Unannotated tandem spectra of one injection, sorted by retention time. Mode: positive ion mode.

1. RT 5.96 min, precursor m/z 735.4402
```text
183.1521 <37>
209.1322 <15>
211.1479 <11>
229.1589 <100>
269.1651 <7>
297.1622 <10>
394.2169 <9>
439.3004 <24>
479.3044 <5>
507.3021 <11>
```

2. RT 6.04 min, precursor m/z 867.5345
```text
183.1497 <17>
263.1400 <43>
310.2148 <44>
342.1826 <19>
360.1927 <100>
409.2826 <34>
441.2560 <26>
508.3499 <28>
669.3998 <36>
867.5347 <21>
```

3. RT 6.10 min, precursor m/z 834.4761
```text
120.0803 <8>
217.1334 <11>
235.1435 <8>
245.1282 <12>
263.1390 <6>
279.1708 <7>
342.1810 <5>
360.1922 <9>
376.2237 <15>
473.2752 <100>
```

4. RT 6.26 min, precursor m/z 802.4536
```text
120.0802 <6>
126.0545 <3>
203.1200 <7>
217.1333 <11>
245.1277 <11>
279.1711 <6>
342.1830 <3>
360.1921 <7>
376.2230 <16>
473.2751 <100>
```

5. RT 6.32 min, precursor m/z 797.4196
```text
199.1082 <22>
217.1339 <14>
227.1031 <38>
229.1195 <12>
244.1329 <4>
307.1765 <11>
326.1701 <7>
344.1824 <100>
344.2258 <7>
588.3045 <17>
```

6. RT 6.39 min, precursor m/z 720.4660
```text
140.1455 <17>
147.0784 <10>
154.1614 <11>
169.1347 <7>
244.1336 <100>
253.2322 <57>
281.2276 <60>
378.2835 <14>
440.2589 <22>
477.3507 <25>
```

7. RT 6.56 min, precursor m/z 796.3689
```text
120.0804 <60>
139.0861 <13>
229.1546 <64>
296.1032 <100>
393.1563 <23>
403.1415 <6>
421.1519 <59>
568.2202 <30>
665.2712 <7>
796.3660 <13>
```

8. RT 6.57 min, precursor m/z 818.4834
```text
120.0807 <10>
217.1338 <13>
219.1490 <5>
245.1288 <11>
279.1715 <6>
342.1817 <5>
360.1907 <5>
376.2231 <13>
473.2751 <100>
572.3448 <5>
```

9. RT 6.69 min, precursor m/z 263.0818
```text
55.9348 <7>
70.0652 <6>
105.0337 <10>
167.0608 <6>
185.0729 <13>
204.9209 <5>
206.0855 <57>
207.0941 <14>
263.0839 <100>
```

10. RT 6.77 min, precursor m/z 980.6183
```text
183.1491 <8>
197.1279 <9>
211.1438 <12>
310.2124 <35>
376.2232 <13>
381.2866 <10>
409.2814 <27>
473.2749 <100>
508.3483 <18>
980.6135 <22>
```

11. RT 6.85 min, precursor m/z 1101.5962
```text
493.5432 <3>
557.3011 <3>
601.3380 <3>
797.4138 <5>
841.4382 <10>
942.5079 <3>
944.4846 <9>
988.5099 <21>
1057.5642 <9>
1101.5934 <100>
```

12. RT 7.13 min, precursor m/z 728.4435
```text
87.0453 <16>
89.0609 <69>
91.0550 <7>
93.0711 <18>
121.0666 <100>
133.0880 <40>
147.0828 <10>
165.0937 <34>
177.1148 <9>
209.1202 <10>
```

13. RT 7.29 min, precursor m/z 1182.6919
```text
183.1494 <25>
211.1452 <18>
217.1340 <23>
245.1289 <13>
310.2130 <14>
376.2239 <14>
473.2773 <100>
611.3574 <13>
710.4244 <46>
1182.6942 <65>
```

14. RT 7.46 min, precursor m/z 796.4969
```text
120.0805 <6>
197.1652 <13>
217.1337 <10>
225.1600 <6>
245.1301 <5>
256.9606 <5>
339.9869 <5>
376.2248 <14>
473.2778 <100>
602.7462 <4>
```

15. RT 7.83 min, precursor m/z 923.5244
```text
120.0809 <6>
217.1334 <8>
245.1274 <9>
279.1692 <4>
306.1818 <18>
342.1809 <8>
360.1882 <4>
376.2235 <13>
473.2752 <100>
905.5170 <6>
```

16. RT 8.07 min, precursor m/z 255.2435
```text
55.0545 <18>
57.0703 <9>
67.0545 <15>
81.0701 <10>
91.0542 <8>
93.0703 <12>
95.0859 <13>
114.0789 <8>
237.2347 <18>
255.2457 <100>
```

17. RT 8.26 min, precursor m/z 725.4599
```text
120.0823 <7>
126.1288 <6>
217.1367 <12>
225.1998 <9>
245.1319 <10>
253.1944 <10>
279.1759 <12>
360.1993 <6>
376.2314 <16>
473.2850 <100>
```

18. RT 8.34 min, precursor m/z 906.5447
```text
120.0802 <8>
208.1447 <10>
217.1328 <10>
245.1274 <12>
316.1614 <7>
335.2088 <18>
376.2237 <13>
473.2773 <100>
518.0071 <7>
669.8838 <7>
```

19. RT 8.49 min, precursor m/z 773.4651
```text
131.0444 <6>
144.1461 <5>
483.4172 <7>
501.5044 <7>
623.1188 <7>
632.5714 <17>
688.3768 <12>
773.4642 <100>
```

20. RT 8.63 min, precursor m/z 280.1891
```text
68.0707 <3>
84.0806 <100>
220.0596 <4>
280.1902 <11>
```

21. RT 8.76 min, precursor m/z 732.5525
```text
83.0862 <7>
89.0609 <16>
95.0869 <12>
97.1028 <6>
109.1022 <9>
133.0876 <11>
135.1183 <5>
509.7055 <4>
591.5466 <100>
```

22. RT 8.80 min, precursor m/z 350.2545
```text
87.0631 <20>
91.0214 <11>
105.0737 <47>
109.0323 <16>
115.0945 <73>
133.1053 <95>
135.0844 <16>
143.0897 <62>
171.1214 <100>
267.1886 <15>
```

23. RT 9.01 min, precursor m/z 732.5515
```text
83.0863 <6>
89.0609 <26>
95.0869 <14>
97.1023 <6>
109.1021 <7>
133.0879 <14>
282.2827 <4>
387.4420 <4>
547.3417 <4>
591.5466 <100>
```

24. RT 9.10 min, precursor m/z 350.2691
```text
87.0621 <26>
91.0205 <15>
105.0727 <41>
107.0519 <12>
109.0313 <20>
115.0935 <85>
133.1041 <95>
135.0834 <19>
143.0885 <64>
171.1199 <100>
```

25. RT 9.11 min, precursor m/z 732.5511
```text
83.0864 <6>
85.1020 <5>
89.0608 <31>
95.0868 <14>
97.1021 <6>
109.1021 <7>
133.0878 <18>
547.3431 <5>
591.5464 <100>
635.0510 <5>
```

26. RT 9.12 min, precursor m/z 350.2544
```text
87.0622 <25>
91.0207 <17>
105.0727 <45>
109.0313 <18>
115.0388 <11>
115.0936 <82>
133.1042 <93>
135.0834 <20>
143.0886 <62>
171.1200 <100>
```

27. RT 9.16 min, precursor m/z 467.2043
```text
198.9650 <100>
242.9557 <38>
311.0910 <47>
355.0810 <66>
380.4035 <4>
467.2066 <72>
```

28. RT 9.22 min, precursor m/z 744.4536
```text
89.0615 <13>
95.0875 <11>
105.0721 <20>
109.1035 <7>
121.1037 <6>
133.0889 <8>
135.1199 <6>
225.1324 <5>
603.4334 <5>
603.5511 <100>
```

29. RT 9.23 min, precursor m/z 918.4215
```text
228.9308 <4>
336.9156 <13>
354.9257 <31>
372.9384 <8>
434.8834 <100>
452.8936 <71>
470.9013 <4>
547.0089 <5>
565.0194 <26>
677.1456 <13>
```

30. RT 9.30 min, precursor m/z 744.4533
```text
87.0453 <20>
89.0609 <100>
105.0714 <92>
121.0666 <96>
131.0875 <15>
133.0880 <62>
147.0828 <20>
177.1152 <13>
269.1589 <29>
603.5464 <49>
```

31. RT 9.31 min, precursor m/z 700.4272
```text
87.0452 <17>
89.0609 <100>
105.0713 <88>
121.0665 <89>
133.0878 <66>
147.0825 <23>
165.0936 <11>
177.1156 <15>
225.1315 <10>
269.1587 <30>
```

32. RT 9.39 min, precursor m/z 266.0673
```text
68.8852 <5>
68.9857 <4>
125.0062 <19>
150.0145 <21>
190.0326 <11>
210.0048 <8>
223.0142 <17>
237.0304 <18>
246.0970 <5>
266.0695 <100>
```

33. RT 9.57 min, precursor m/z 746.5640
```text
83.0857 <5>
87.0451 <11>
89.0609 <100>
95.0866 <8>
131.0718 <6>
133.0880 <73>
177.1149 <15>
458.7488 <5>
547.3438 <27>
605.5540 <27>
```

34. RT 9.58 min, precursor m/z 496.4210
```text
81.0701 <5>
89.0602 <100>
133.0868 <57>
177.1139 <14>
195.1243 <7>
197.1919 <33>
207.0169 <4>
239.1497 <7>
283.1781 <65>
375.2074 <14>
```

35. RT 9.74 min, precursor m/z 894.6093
```text
104.0526 <7>
147.1128 <5>
226.1552 <7>
244.1658 <37>
323.2076 <3>
341.2188 <100>
342.2833 <5>
370.2782 <21>
441.3162 <11>
894.6097 <48>
```

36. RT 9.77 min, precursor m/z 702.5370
```text
81.0710 <11>
83.0867 <6>
89.0608 <13>
95.0868 <13>
109.1027 <7>
123.1185 <4>
133.0879 <7>
135.1191 <4>
294.2858 <4>
563.5142 <100>
```

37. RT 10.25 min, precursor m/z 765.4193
```text
89.0596 <15>
89.9477 <6>
91.0512 <6>
102.0172 <7>
210.0505 <10>
417.4498 <12>
437.2066 <17>
545.7660 <11>
765.4213 <100>
```

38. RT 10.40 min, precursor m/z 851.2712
```text
285.0113 <56>
286.0118 <36>
299.0637 <45>
355.0713 <88>
356.0719 <100>
357.0697 <93>
358.0700 <50>
359.0305 <43>
360.0312 <45>
361.0285 <35>
```

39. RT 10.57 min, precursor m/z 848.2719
```text
223.0638 <12>
268.9787 <12>
281.0518 <16>
285.0101 <36>
299.0622 <34>
341.0180 <16>
355.0698 <100>
359.0283 <40>
371.1014 <32>
429.0887 <27>
```

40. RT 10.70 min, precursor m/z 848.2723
```text
223.0638 <12>
268.9788 <12>
281.0515 <18>
285.0100 <37>
299.0621 <33>
341.0180 <16>
355.0696 <100>
359.0282 <39>
371.1012 <31>
429.0886 <26>
```

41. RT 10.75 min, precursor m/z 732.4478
```text
87.0452 <13>
89.0609 <100>
105.0714 <5>
131.0723 <4>
133.0879 <66>
177.1151 <16>
221.1423 <5>
547.3430 <25>
```

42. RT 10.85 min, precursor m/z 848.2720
```text
223.0635 <12>
268.9784 <11>
281.0511 <17>
285.0097 <36>
299.0616 <33>
341.0174 <16>
355.0691 <100>
359.0277 <40>
371.1008 <30>
429.0880 <27>
```

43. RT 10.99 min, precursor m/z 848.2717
```text
285.0110 <50>
286.0115 <31>
299.0630 <44>
355.0710 <95>
356.0717 <100>
357.0691 <94>
358.0692 <49>
359.0297 <41>
360.0305 <40>
361.0274 <39>
```

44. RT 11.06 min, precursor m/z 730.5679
```text
87.0453 <12>
89.0609 <100>
101.0977 <4>
115.1134 <20>
117.0927 <22>
133.0880 <72>
173.1566 <49>
177.1153 <13>
231.1999 <4>
503.3159 <30>
```

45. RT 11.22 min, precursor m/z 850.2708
```text
89.0593 <88>
133.0855 <72>
285.0098 <47>
299.0622 <40>
355.0697 <100>
356.0704 <56>
357.0680 <70>
359.0281 <45>
361.0262 <30>
371.1014 <30>
```

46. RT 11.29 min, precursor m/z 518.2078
```text
87.0440 <9>
89.0595 <30>
151.0970 <22>
282.1286 <10>
296.1443 <9>
307.2621 <8>
310.1234 <11>
311.1329 <8>
518.2090 <100>
```

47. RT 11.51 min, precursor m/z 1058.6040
```text
129.9878 <7>
138.1170 <4>
181.0484 <6>
191.1084 <5>
192.0043 <4>
209.1174 <29>
237.1128 <100>
293.1764 <63>
731.4028 <19>
1041.5585 <6>
```

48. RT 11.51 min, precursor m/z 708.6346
```text
89.0609 <100>
133.0879 <68>
177.1151 <13>
327.2071 <73>
439.2117 <17>
495.2747 <46>
551.3394 <28>
607.4022 <19>
663.4657 <15>
708.6428 <15>
```

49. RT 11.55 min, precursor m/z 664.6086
```text
89.0590 <100>
133.0852 <62>
177.1114 <13>
283.1752 <97>
439.2039 <9>
440.2061 <13>
495.2657 <13>
496.2692 <30>
552.3334 <14>
608.3948 <11>
```

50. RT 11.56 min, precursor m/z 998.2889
```text
149.0441 <14>
223.0630 <14>
281.0512 <18>
285.0097 <37>
299.0617 <42>
341.0178 <16>
355.0694 <100>
359.0279 <51>
371.1015 <28>
429.0887 <31>
```

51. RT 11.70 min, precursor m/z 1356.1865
```text
537.4875 <5>
538.4893 <3>
559.4710 <6>
560.4764 <4>
563.4644 <10>
564.4680 <6>
815.7087 <67>
816.7119 <100>
```

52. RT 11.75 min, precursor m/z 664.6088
```text
89.0601 <99>
133.0868 <56>
177.1135 <14>
283.1780 <100>
439.2076 <11>
440.2117 <16>
495.2710 <15>
496.2743 <39>
552.3375 <21>
608.4011 <14>
```

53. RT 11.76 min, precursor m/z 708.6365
```text
89.0608 <100>
133.0878 <65>
177.1148 <14>
327.2070 <73>
439.2115 <25>
495.2742 <72>
551.3387 <37>
607.4015 <29>
663.4658 <28>
708.6393 <14>
```

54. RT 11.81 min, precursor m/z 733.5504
```text
87.0452 <17>
89.0609 <100>
90.0643 <8>
117.0927 <5>
133.0879 <57>
134.0914 <7>
177.1151 <16>
221.1423 <5>
547.3428 <5>
548.3461 <10>
```

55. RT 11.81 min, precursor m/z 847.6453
```text
299.1650 <21>
311.1648 <3>
325.1806 <17>
355.0685 <4>
591.4046 <11>
593.4213 <9>
605.4216 <9>
619.4384 <4>
783.6450 <7>
847.6447 <100>
```

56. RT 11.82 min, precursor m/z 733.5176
```text
87.0453 <16>
89.0609 <100>
90.0644 <10>
117.0927 <4>
131.0723 <3>
133.0880 <57>
134.0914 <10>
177.1152 <15>
547.3422 <7>
548.3467 <16>
```

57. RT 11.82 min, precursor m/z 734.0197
```text
87.0453 <14>
89.0609 <100>
90.0642 <8>
117.0926 <5>
133.0879 <56>
134.0914 <10>
177.1151 <14>
547.3409 <5>
548.3466 <8>
```

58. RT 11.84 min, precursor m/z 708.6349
```text
89.0609 <100>
133.0880 <66>
177.1152 <12>
327.2073 <66>
439.2121 <35>
495.2748 <81>
551.3398 <52>
607.4027 <40>
663.4678 <27>
708.6412 <12>
```

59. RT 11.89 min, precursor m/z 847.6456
```text
259.1719 <3>
299.1655 <28>
325.1813 <14>
355.0703 <3>
591.4069 <12>
593.4214 <14>
605.4213 <5>
619.4370 <4>
783.6451 <6>
847.6452 <100>
```

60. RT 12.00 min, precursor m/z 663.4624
```text
327.0769 <3>
383.1406 <11>
439.2028 <29>
495.2647 <62>
551.3272 <27>
607.3899 <17>
663.4630 <100>
```

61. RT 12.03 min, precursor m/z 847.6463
```text
259.1721 <2>
299.1651 <29>
325.1808 <11>
339.1985 <2>
355.0700 <2>
591.4055 <13>
593.4210 <14>
605.4218 <3>
783.6469 <7>
847.6454 <100>
```

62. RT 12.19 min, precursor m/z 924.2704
```text
281.0513 <25>
285.0100 <49>
299.0620 <44>
355.0697 <100>
356.0704 <50>
357.0679 <56>
359.0284 <44>
361.0265 <29>
371.1015 <27>
429.0890 <28>
```

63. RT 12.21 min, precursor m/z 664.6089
```text
89.0602 <100>
133.0868 <61>
177.1136 <14>
283.1782 <87>
440.2112 <9>
495.2713 <7>
496.2744 <22>
552.3376 <10>
608.4019 <7>
664.6116 <9>
```

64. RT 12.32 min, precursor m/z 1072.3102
```text
149.0446 <16>
268.9785 <12>
281.0512 <19>
285.0097 <40>
299.0617 <38>
341.0177 <18>
355.0691 <100>
359.0276 <49>
371.1009 <26>
429.0883 <31>
```

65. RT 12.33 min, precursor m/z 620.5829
```text
87.0437 <4>
89.0594 <71>
133.0855 <50>
151.0962 <5>
177.1119 <7>
195.1226 <7>
239.1490 <100>
620.5770 <4>
```

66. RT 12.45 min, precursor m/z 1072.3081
```text
149.0449 <16>
268.9788 <12>
281.0517 <20>
285.0101 <39>
299.0621 <37>
341.0182 <19>
355.0697 <100>
359.0284 <46>
371.1013 <25>
429.0887 <31>
```

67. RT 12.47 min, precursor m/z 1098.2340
```text
223.0708 <6>
355.0708 <15>
359.0275 <9>
406.2187 <7>
577.9474 <7>
1098.2371 <100>
```

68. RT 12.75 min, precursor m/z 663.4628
```text
327.0780 <3>
383.1408 <12>
439.2029 <31>
495.2650 <57>
551.3275 <27>
607.3903 <16>
663.4631 <100>
```

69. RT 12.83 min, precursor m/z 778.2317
```text
223.0636 <42>
285.0099 <40>
299.0621 <53>
301.0601 <33>
355.0697 <100>
356.0703 <52>
357.0678 <92>
359.0284 <44>
361.0266 <39>
371.1012 <35>
```

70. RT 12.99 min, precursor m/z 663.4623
```text
327.0780 <3>
383.1412 <12>
439.2035 <32>
495.2656 <68>
551.3283 <30>
607.3912 <17>
663.4641 <100>
```

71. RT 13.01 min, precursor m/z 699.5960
```text
83.0867 <8>
85.1024 <10>
89.0068 <6>
97.1026 <9>
105.0020 <100>
111.1184 <5>
357.2883 <3>
429.3120 <14>
```

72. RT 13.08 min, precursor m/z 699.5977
```text
83.0872 <7>
85.1030 <9>
89.0074 <5>
97.1032 <10>
104.9938 <15>
105.0027 <100>
111.1193 <5>
357.2912 <3>
429.3151 <15>
```

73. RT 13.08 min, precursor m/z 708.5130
```text
89.0609 <10>
133.0880 <6>
383.1488 <9>
439.2122 <35>
495.1894 <4>
495.2751 <100>
551.3397 <53>
607.4032 <43>
663.4666 <37>
708.5092 <15>
```

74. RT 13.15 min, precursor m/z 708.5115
```text
383.1485 <9>
439.2119 <36>
495.1886 <4>
495.2747 <100>
551.3391 <58>
607.4026 <46>
663.4661 <38>
```

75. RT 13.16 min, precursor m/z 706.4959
```text
383.1488 <9>
439.2120 <36>
495.1890 <4>
495.2750 <100>
551.3395 <58>
607.4029 <46>
663.4662 <32>
```

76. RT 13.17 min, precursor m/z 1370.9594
```text
439.2037 <28>
495.2656 <100>
496.2686 <48>
551.3281 <64>
552.3314 <43>
607.3910 <62>
608.3943 <50>
663.4529 <87>
664.4564 <85>
708.5114 <15>
```

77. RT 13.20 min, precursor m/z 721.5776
```text
89.0609 <100>
133.0879 <68>
177.1152 <12>
283.1799 <8>
327.2073 <78>
397.2825 <90>
398.2859 <88>
415.2310 <22>
495.2756 <9>
551.3400 <8>
```

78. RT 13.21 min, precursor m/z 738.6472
```text
87.0453 <6>
89.0610 <100>
133.0881 <70>
177.1152 <13>
221.1432 <5>
327.2093 <7>
371.2355 <56>
415.2308 <10>
549.4935 <4>
738.6581 <17>
```

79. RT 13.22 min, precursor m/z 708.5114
```text
383.1490 <6>
439.2122 <20>
440.2152 <30>
495.2751 <46>
496.2786 <100>
551.3394 <20>
552.3428 <67>
607.4030 <9>
608.4064 <59>
664.4697 <53>
```

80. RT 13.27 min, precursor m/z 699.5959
```text
83.0867 <7>
85.1023 <11>
89.0067 <5>
97.1025 <10>
105.0019 <100>
111.1183 <4>
357.2888 <3>
429.3119 <14>
699.6032 <5>
```

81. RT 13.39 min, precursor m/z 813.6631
```text
95.0853 <4>
109.1010 <3>
259.1724 <100>
273.1884 <10>
277.1835 <4>
299.2586 <3>
537.4860 <22>
557.4219 <11>
571.4373 <9>
813.6542 <5>
```

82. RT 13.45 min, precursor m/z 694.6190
```text
89.0594 <100>
133.0856 <65>
177.1119 <12>
239.1494 <5>
283.1750 <5>
327.2013 <72>
694.6185 <13>
```

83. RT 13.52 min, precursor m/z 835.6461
```text
89.0592 <5>
133.0854 <5>
259.1721 <2>
299.1651 <38>
537.4874 <2>
579.4055 <17>
593.4206 <14>
607.4380 <2>
771.6450 <6>
835.6431 <100>
```

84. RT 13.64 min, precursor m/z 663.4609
```text
327.0780 <3>
383.1403 <16>
439.2028 <40>
495.2651 <80>
551.3276 <39>
607.3898 <23>
663.4634 <100>
```

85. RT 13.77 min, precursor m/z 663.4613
```text
327.0771 <4>
383.1406 <14>
439.2028 <37>
495.2649 <75>
551.3276 <33>
607.3906 <20>
663.4633 <100>
```

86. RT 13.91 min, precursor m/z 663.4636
```text
327.0777 <2>
383.1408 <7>
439.2032 <21>
495.2650 <39>
551.3273 <19>
607.3903 <13>
663.4635 <100>
```

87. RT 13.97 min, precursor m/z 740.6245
```text
87.0452 <15>
89.0609 <100>
90.0644 <11>
95.0869 <15>
101.0611 <12>
133.0879 <62>
134.0910 <12>
221.1421 <10>
239.1530 <18>
612.4866 <14>
```

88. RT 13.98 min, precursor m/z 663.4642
```text
89.0593 <1>
327.0787 <1>
383.1408 <5>
439.2038 <13>
495.2654 <24>
551.3280 <10>
607.3912 <5>
663.4644 <100>
```

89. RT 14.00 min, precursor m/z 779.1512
```text
89.0595 <47>
94.0333 <40>
133.0861 <100>
632.9861 <88>
```

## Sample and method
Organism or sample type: Escherichia coli
Instrument: Orbitrap ID-X
Study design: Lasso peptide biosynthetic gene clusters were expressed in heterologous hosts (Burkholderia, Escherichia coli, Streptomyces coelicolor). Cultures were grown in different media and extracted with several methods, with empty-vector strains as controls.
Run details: extract: methanol pellet extraction; medium: LB; method: Orbitrap ID-X LC-MS/MS
Study: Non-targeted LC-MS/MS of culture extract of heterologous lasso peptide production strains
